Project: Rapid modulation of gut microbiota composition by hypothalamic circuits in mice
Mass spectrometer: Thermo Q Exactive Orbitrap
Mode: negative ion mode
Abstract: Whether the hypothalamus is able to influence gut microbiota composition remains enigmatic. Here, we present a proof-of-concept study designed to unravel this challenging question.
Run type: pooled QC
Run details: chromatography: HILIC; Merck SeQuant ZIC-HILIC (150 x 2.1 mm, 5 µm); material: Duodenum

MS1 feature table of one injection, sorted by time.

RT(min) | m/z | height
4.39 | 329.1031 | 3.4e5
4.39 | 259.0933 | 3.1e5
4.39 | 280.0783 | 2.5e5
4.39 | 528.2625 | 2.1e5
4.39 | 253.0598 | 1.9e5
4.39 | 173.0576 | 1.3e5
4.39 | 261.1091 | 1.0e5
4.39 | 209.0672 | 9.0e4
4.39 | 112.9826 | 6.5e4
4.39 | 167.0360 | 6.5e4
4.39 | 136.0528 | 5.9e4
4.39 | 182.9248 | 5.4e4
4.39 | 228.9015 | 3.9e4
4.45 | 218.0674 | 3.5e5
4.45 | 302.0661 | 1.6e5
4.45 | 771.5209 | 1.4e5
4.45 | 186.0781 | 1.1e5
4.45 | 208.0290 | 1.1e5
4.45 | 439.1610 | 1.1e5
4.45 | 769.5047 | 9.7e4
4.45 | 251.0596 | 8.4e4
4.45 | 410.1761 | 7.6e4
4.45 | 377.1459 | 5.0e4
4.45 | 403.1975 | 4.1e4
4.45 | 99.9268 | 3.0e4
4.50 | 773.5367 | 5.7e5
4.50 | 511.2548 | 1.2e5
4.50 | 324.0969 | 9.7e4
4.50 | 371.1935 | 9.4e4
4.50 | 422.1531 | 7.4e4
4.50 | 521.2389 | 6.1e4
4.50 | 376.1186 | 6.0e4
4.50 | 545.2779 | 5.5e4
4.50 | 187.0257 | 4.5e4
4.50 | 220.9767 | 4.4e4
4.50 | 171.0675 | 3.6e4
4.50 | 90.9866 | 3.1e4
4.50 | 129.0400 | 2.4e4
4.55 | 745.5034 | 8.4e5
4.55 | 173.0058 | 3.4e5
4.55 | 775.5511 | 2.4e5
4.55 | 225.0634 | 2.2e5
4.55 | 198.0274 | 1.4e5
4.55 | 282.0665 | 1.2e5
4.55 | 92.0258 | 8.6e4
4.55 | 191.0025 | 7.2e4
4.55 | 306.1226 | 5.8e4
4.55 | 182.0347 | 5.1e4
4.55 | 531.2628 | 3.9e4
4.55 | 429.2130 | 2.5e4
4.61 | 91.0073 | 6.2e5
4.61 | 288.1201 | 2.7e5
4.61 | 135.0253 | 2.5e5
4.61 | 337.0389 | 2.5e5
4.61 | 180.9822 | 1.9e5
4.61 | 270.1455 | 1.4e5
4.61 | 156.0313 | 1.3e5
4.61 | 134.9900 | 1.3e5
4.61 | 112.9909 | 9.7e4
4.61 | 761.5374 | 9.5e4
4.61 | 883.5593 | 9.4e4
4.61 | 226.0360 | 9.1e4
4.61 | 401.1457 | 8.3e4
4.61 | 135.0210 | 7.0e4
4.61 | 118.0172 | 6.3e4
4.61 | 203.0196 | 5.9e4
4.61 | 274.0234 | 5.4e4
4.61 | 376.1442 | 5.2e4
4.61 | 94.9726 | 4.8e4
4.61 | 143.0361 | 4.6e4
4.61 | 144.0677 | 4.5e4
4.61 | 649.3599 | 3.9e4
4.61 | 142.9993 | 3.5e4
4.66 | 263.0381 | 6.5e5
4.66 | 71.0139 | 2.7e5
4.66 | 113.0257 | 2.7e5
4.66 | 533.1654 | 2.7e5
4.66 | 296.0810 | 2.2e5
4.66 | 276.9886 | 1.9e5
4.66 | 278.9858 | 1.8e5
4.66 | 84.0096 | 9.9e4
4.66 | 330.0242 | 9.5e4
4.66 | 241.0470 | 8.5e4
4.66 | 329.0304 | 8.4e4
4.66 | 499.2729 | 8.1e4
4.66 | 385.2094 | 7.8e4
4.66 | 126.0209 | 7.5e4
4.66 | 351.1160 | 6.0e4
4.66 | 387.1303 | 5.5e4
4.66 | 543.2618 | 4.9e4
4.66 | 563.1778 | 4.7e4
4.66 | 396.0907 | 4.7e4
4.66 | 127.0526 | 3.7e4
4.66 | 83.0601 | 3.4e4
4.66 | 181.0188 | 3.3e4
4.71 | 119.0362 | 8.0e5
4.71 | 131.0362 | 6.8e5
4.71 | 239.0775 | 4.4e5
4.71 | 103.0047 | 4.0e5
4.71 | 182.0467 | 1.9e5
